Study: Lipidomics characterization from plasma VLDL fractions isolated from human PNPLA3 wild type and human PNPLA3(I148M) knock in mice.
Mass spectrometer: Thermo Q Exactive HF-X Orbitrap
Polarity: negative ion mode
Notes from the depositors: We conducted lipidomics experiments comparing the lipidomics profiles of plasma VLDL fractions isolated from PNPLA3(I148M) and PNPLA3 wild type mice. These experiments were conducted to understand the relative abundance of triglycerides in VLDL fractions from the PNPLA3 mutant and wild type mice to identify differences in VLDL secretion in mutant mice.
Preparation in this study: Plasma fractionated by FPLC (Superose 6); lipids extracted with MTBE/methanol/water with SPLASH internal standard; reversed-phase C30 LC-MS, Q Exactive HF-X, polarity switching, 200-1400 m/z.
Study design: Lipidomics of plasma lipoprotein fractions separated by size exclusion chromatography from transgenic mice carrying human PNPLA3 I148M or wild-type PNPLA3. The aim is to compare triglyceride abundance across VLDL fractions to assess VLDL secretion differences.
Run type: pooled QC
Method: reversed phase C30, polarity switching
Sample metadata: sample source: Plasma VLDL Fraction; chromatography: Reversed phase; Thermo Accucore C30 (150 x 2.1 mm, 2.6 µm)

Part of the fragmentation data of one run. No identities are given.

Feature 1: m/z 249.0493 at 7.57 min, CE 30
strong (>30%): 248.9734
weak (<5%): 248.9434 248.9496 249.0044 249.0419

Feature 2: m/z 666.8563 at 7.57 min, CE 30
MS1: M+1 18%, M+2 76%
strong (>30%): 100.9325 112.9846 115.9198 158.9746
medium (5-30%): 88.0217 100.0154 102.1122 152.8478 321.3268 579.4832

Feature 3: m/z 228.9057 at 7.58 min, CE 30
strong (>30%): 112.9845 196.9154 228.9055
medium (5-30%): 68.9945
weak (<5%): 102.9280

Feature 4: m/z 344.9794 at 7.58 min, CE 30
strong (>30%): 280.9834
medium (5-30%): 86.8719 91.0899 112.9847 258.8780 301.9211

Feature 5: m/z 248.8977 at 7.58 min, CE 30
strong (>30%): 248.9734
weak (<5%): 248.9430 248.9493 248.9972 249.0041 249.0460

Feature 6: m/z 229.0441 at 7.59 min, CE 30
strong (>30%): 112.9845 196.9155
medium (5-30%): 68.9945

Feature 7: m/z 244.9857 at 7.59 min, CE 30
strong (>30%): 118.9231 180.9888

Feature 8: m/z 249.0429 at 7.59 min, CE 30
strong (>30%): 248.9734
weak (<5%): 248.9038 248.9426 248.9972 249.0038

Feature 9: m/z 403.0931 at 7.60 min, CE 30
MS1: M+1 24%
strong (>30%): 100.9325 115.9196 158.9746
medium (5-30%): 78.1055 102.1128 136.0197 137.9532 211.1234

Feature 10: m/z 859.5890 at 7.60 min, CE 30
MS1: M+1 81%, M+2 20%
strong (>30%): 100.9325 115.9197 158.9747
medium (5-30%): 60.9557 76.8800 266.8148 584.1156 632.3511 811.7383 851.7132

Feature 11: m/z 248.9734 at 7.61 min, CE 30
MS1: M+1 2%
strong (>30%): 248.9734
weak (<5%): 249.0044

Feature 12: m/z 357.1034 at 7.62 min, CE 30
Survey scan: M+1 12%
strong (>30%): 112.9845
medium (5-30%): 68.9945

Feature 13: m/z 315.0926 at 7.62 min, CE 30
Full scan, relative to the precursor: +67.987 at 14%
strong (>30%): 112.9845
medium (5-30%): 68.9945
weak (<5%): 66.0425

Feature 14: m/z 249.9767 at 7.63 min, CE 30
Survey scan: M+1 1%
strong (>30%): 249.9768
weak (<5%): 103.9191

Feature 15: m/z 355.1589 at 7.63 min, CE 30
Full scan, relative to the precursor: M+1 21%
strong (>30%): 99.9246 116.9275 355.1588
medium (5-30%): 64.0862 82.9260 100.9325 112.9845 115.9196 214.9055 343.1591

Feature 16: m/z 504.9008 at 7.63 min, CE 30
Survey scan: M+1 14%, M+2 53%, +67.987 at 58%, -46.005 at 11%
strong (>30%): 164.9206 221.2179 221.2340 225.1322 251.8059 302.3347
medium (5-30%): 175.0319 295.0939

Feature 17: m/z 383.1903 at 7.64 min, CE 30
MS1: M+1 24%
strong (>30%): 99.9247 115.9197 116.9276 222.2174 383.1901
medium (5-30%): 100.9326 112.9845 117.1077 238.8979 371.1899

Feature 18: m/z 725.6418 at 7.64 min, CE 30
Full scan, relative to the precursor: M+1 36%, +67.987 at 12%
strong (>30%): 101.0947 136.9796 219.0704 261.8317 267.1834

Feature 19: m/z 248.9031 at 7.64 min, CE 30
strong (>30%): 248.9735
weak (<5%): 248.9428 248.9495 249.0039 249.0461

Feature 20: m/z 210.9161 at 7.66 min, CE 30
strong (>30%): 116.9287 210.9162
medium (5-30%): 112.9845

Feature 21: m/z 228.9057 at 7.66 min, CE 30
strong (>30%): 112.9845 196.9155 228.9057
medium (5-30%): 68.9945

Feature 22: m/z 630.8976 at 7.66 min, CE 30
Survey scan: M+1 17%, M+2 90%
strong (>30%): 84.9549 115.9196 132.8867 152.0070 208.0248 225.0581 234.7878 253.0439 271.1570 586.1122

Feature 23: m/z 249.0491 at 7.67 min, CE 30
strong (>30%): 248.9734
weak (<5%): 248.9427 249.0038 249.0457

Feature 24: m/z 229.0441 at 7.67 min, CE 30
strong (>30%): 112.9845 196.9156
medium (5-30%): 68.9945
weak (<5%): 102.9281

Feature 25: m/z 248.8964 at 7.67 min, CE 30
strong (>30%): 248.9734
weak (<5%): 248.9435 248.9495 249.0045

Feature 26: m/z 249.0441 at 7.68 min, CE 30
strong (>30%): 248.9734
weak (<5%): 248.9010 248.9426 248.9494 249.0039

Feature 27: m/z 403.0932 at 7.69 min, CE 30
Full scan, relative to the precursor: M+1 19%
strong (>30%): 100.9325 115.9197 158.9748
medium (5-30%): 100.1106 112.9849 222.0029 222.0191
weak (<5%): 76.9343 88.0528 310.7890

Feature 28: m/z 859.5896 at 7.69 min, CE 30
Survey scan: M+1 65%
strong (>30%): 100.9325 115.9196 158.9748
medium (5-30%): 126.0777 266.7475 443.2081 612.8731 621.7457 662.5782 770.6323

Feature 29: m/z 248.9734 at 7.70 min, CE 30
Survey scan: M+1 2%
strong (>30%): 248.9734
weak (<5%): 248.9435 248.9496 249.0044 249.0493

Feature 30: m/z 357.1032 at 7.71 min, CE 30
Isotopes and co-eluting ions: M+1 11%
strong (>30%): 112.9845
medium (5-30%): 68.9945
weak (<5%): 223.1048
